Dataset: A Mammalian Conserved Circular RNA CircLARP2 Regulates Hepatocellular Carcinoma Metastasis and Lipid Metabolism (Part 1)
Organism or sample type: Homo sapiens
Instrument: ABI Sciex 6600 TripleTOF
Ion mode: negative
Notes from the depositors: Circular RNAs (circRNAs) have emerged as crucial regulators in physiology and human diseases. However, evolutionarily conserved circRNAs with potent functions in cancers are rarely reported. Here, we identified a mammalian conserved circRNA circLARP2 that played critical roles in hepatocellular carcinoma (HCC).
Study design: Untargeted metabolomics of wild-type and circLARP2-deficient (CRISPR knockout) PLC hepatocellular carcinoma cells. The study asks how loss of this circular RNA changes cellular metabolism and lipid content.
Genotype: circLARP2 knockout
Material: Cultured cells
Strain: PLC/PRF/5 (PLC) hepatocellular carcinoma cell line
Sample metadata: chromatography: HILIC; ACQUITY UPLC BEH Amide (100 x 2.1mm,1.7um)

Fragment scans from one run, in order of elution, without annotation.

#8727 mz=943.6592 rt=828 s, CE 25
#m/z  intensità
88.952  69
97.903  72
128.959  279
193.106  81
283.255  85
343.357  90
391.221  96
799.674  999

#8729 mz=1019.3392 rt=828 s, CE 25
#m/z  intensità
89.024  601
101.024  419
113.024  298
119.034  212
131.035  61
143.034  142
161.045  141
179.056  263
648.636  76
649.637  153
793.679  95
811.690  123
972.741  88
973.743  999

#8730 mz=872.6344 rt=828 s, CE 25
#m/z  intensità
78.958  244
152.995  409
279.234  953
281.249  395
301.906  198
307.265  370
335.299  553
367.360  899
417.239  111
503.355  383
521.366  207
648.040  109
785.609  566
812.662  999

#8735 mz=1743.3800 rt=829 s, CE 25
#m/z  intensità
112.985  999
799.674  222
800.678  205

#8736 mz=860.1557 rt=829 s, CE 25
#m/z  intensità
78.958  128
168.043  323
799.673  999
800.677  508

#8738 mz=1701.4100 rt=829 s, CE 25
#m/z  intensità
75.040  54
78.958  185
81.852  54
97.141  49
168.042  241
355.014  52
420.365  65
460.597  53
554.863  51
799.672  973
800.678  999
825.687  901
826.691  842
1498.547  65

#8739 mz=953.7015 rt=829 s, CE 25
#m/z  intensità
94.942  55
112.985  999
170.111  57
825.686  118

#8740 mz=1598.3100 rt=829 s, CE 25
#m/z  intensità
335.297  999
336.301  332
464.317  74
782.608  312
783.615  277

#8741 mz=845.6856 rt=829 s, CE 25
#m/z  intensità
76.054  72
78.958  86
149.976  64
168.043  143
281.248  76
306.982  75
376.777  75
387.777  71
396.217  69
719.105  71
785.657  999

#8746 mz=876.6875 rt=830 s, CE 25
#m/z  intensità
78.958  176
91.084  124
168.044  130
328.239  197
419.849  170
445.015  145
608.055  136
712.544  154
799.673  999
876.687  368

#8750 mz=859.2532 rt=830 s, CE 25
#m/z  intensità
78.958  52
168.043  179
799.673  999

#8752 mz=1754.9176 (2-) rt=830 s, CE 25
#m/z  intensità
94.506  57
168.043  56
399.418  53
419.538  52
663.650  50
799.673  999
800.676  459
801.674  60
859.700  89
972.730  121
973.747  85
1238.423  54
1431.685  55
1926.736  57

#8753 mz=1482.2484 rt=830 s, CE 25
#m/z  intensità
276.944  218
471.237  231
552.920  255
799.675  999
1019.627  239
1201.613  232
1334.589  224

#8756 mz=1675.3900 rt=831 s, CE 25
#m/z  intensità
78.958  98
168.043  132
799.674  999
800.677  967

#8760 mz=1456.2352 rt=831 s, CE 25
#m/z  intensità
201.061  147
249.792  136
345.948  136
799.672  999
916.270  139

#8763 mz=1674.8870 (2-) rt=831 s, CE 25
#m/z  intensità
799.673  999
800.676  496
859.694  58
860.697  41

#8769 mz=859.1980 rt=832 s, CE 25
#m/z  intensità
78.958  50
168.043  175
799.673  999

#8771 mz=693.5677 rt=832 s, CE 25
#m/z  intensità
119.111  229
313.181  274
524.507  247
604.496  246
647.623  999

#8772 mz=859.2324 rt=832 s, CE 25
#m/z  intensità
78.958  45
168.043  150
799.673  999

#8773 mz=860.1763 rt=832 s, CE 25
#m/z  intensità
78.958  170
168.043  417
799.673  794
800.677  999

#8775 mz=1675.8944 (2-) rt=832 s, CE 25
#m/z  intensità
78.958  40
168.043  59
799.673  840
800.677  999
801.680  241
859.694  41
860.696  59

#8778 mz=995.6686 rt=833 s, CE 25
#m/z  intensità
112.985  999
180.973  140
799.675  104

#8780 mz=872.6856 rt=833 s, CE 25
#m/z  intensità
78.958  337
89.024  475
101.023  391
119.034  390
152.995  653
279.235  698
281.249  515
307.265  353
367.359  999
503.352  519
646.620  384
785.611  636
812.661  809
826.678  996

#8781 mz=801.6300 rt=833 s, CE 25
#m/z  intensità
78.958  435
122.985  99
168.043  999
169.046  197
170.047  81

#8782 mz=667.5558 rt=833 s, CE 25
#m/z  intensità
125.941  934
150.071  959
313.375  862
559.965  999

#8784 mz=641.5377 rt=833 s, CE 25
#m/z  intensità
95.131  794
113.980  949
168.048  880
216.232  999
315.097  831

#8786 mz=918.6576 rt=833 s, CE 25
#m/z  intensità
102.956  999
217.792  100
556.044  114
800.675  176

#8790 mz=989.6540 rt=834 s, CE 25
#m/z  intensità
146.961  247
174.956  999

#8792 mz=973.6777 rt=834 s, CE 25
#m/z  intensità
89.024  313
101.024  209
102.988  49
113.024  118
115.920  214
119.035  125
130.983  383
143.035  95
158.978  999
161.046  115
179.056  183
649.636  85
793.678  51
811.697  55

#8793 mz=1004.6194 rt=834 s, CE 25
#m/z  intensità
139.066  97
223.978  117
267.970  999
301.948  226
660.357  235
944.604  156

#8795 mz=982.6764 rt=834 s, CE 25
#m/z  intensità
112.985  999
312.234  140
492.806  136
766.335  160

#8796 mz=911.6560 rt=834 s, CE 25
#m/z  intensità
78.958  113
96.959  999
96.969  345
218.217  48
654.805  48

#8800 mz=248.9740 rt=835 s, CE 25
#m/z  intensità
112.985  53
248.974  999

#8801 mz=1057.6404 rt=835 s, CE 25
#m/z  intensità
146.961  106
174.956  999
242.945  128
281.249  48

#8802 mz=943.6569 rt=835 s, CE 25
#m/z  intensità
78.959  60
82.115  58
128.010  63
128.959  328
168.043  161
799.675  999

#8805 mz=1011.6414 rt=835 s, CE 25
#m/z  intensità
112.985  999
301.903  144
304.327  88
799.677  229

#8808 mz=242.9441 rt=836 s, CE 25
#m/z  intensità
146.961  273
174.956  999

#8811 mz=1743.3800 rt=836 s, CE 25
#m/z  intensità
112.985  999
799.675  218
800.677  206

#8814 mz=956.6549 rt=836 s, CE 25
#m/z  intensità
96.023  84
112.985  999
117.106  96
147.811  89
259.881  87
583.174  87

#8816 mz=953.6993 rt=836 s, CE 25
#m/z  intensità
104.087  87
112.985  999
142.173  111
200.075  93
224.951  92
301.907  218
372.090  100

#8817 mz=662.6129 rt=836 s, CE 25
#m/z  intensità
178.548  454
433.030  488
464.066  594
662.617  999

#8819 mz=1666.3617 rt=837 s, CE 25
#m/z  intensità
301.850  100
335.298  113
352.271  90
354.155  107
370.035  98
477.886  127
799.674  999
800.679  790
801.677  274
879.266  114
1630.309  162

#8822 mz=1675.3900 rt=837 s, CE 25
#m/z  intensità
78.958  98
168.043  134
799.674  999
800.677  938

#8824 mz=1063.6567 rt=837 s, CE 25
#m/z  intensità
112.985  999
180.973  122
248.961  96

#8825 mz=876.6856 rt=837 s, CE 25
#m/z  intensità
156.088  94
168.042  228
273.154  101
292.780  100
301.948  217
756.042  123
799.675  999
876.681  233

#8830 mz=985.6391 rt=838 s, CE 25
#m/z  intensità
77.918  50
102.956  999
112.985  125
170.944  132
217.805  53
412.911  57
799.675  177

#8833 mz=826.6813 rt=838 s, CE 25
#m/z  intensità
78.958  103
89.024  337
101.024  243
113.024  112
119.035  200
143.035  55
168.043  255
179.056  80
281.250  647
309.280  136
365.343  194
646.617  311
664.636  101
826.690  999

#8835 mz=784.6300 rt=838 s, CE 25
#m/z  intensità
281.249  42
335.297  999
466.331  65
784.632  227

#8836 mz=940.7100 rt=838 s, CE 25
#m/z  intensità
75.107  68
85.968  52
112.985  440
194.786  64
279.234  892
281.250  999
301.897  99
307.265  171
365.345  90
376.136  60
391.360  333
393.377  273
485.021  62
880.682  728

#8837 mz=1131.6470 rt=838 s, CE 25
#m/z  intensità
112.985  999
180.973  205
248.961  316
968.864  40

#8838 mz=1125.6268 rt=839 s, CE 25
#m/z  intensità
146.960  68
174.956  999
242.945  485

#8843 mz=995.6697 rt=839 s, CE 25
#m/z  intensità
112.985  999
180.973  116
799.673  106

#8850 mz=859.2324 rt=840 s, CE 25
#m/z  intensità
78.958  49
168.043  169
799.673  999

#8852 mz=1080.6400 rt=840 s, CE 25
#m/z  intensità
112.985  999
129.975  656
180.972  175
265.146  178

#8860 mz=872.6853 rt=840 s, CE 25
#m/z  intensità
78.958  241
89.024  257
112.985  529
152.996  552
279.234  361
281.249  381
335.295  138
367.360  999
503.352  513
521.364  133
646.620  215
785.610  508
812.661  524
826.692  409

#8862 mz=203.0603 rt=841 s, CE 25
#m/z  intensità
114.938  55
118.966  101
158.997  47
161.013  999
203.061  258

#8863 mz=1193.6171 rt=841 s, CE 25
#m/z  intensità
91.916  81
131.012  77
174.956  999
242.945  717
247.872  85
310.933  104
1013.384  101

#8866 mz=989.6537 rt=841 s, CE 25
#m/z  intensità
146.961  239
174.956  999

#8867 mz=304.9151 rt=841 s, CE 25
#m/z  intensità
146.961  143
174.956  999

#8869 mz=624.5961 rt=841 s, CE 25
#m/z  intensità
90.001  857
155.839  999
510.346  954
